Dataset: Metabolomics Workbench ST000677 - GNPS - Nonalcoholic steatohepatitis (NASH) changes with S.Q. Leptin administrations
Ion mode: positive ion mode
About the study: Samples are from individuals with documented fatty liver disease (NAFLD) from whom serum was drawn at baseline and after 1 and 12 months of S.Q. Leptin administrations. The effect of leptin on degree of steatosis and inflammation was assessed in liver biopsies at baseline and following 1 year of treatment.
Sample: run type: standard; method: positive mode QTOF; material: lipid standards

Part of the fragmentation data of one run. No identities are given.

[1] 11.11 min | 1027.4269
225.1985 8
616.9218 10
633.9293 103
634.9340 760
635.9376 82
759.0151 11
760.0211 119
761.0280 18
902.3474 20
1027.4279 999

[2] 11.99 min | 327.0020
98.9842 999
152.0618 269
153.0705 195
168.0550 91
174.9918 613
211.0020 110
215.0250 418
228.0964 95
233.0370 187
244.9506 180
250.9994 599
251.0467 261
266.9908 139
286.1702 88

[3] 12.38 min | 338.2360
59.0628 999
60.0653 166
60.0827 280
69.0705 13
88.1127 51
149.0213 72
195.0037 25
205.0856 32
233.9863 12
256.2628 16
279.1577 77
303.3056 37
321.1980 32
321.3138 70

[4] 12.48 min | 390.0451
149.0260 519
276.8896 596
276.9030 223
294.8928 307
294.9147 999
348.9875 627
349.0520 251
349.0652 543
355.0622 717
355.0815 590
355.2616 337
355.2862 169
357.0673 592
373.3062 173
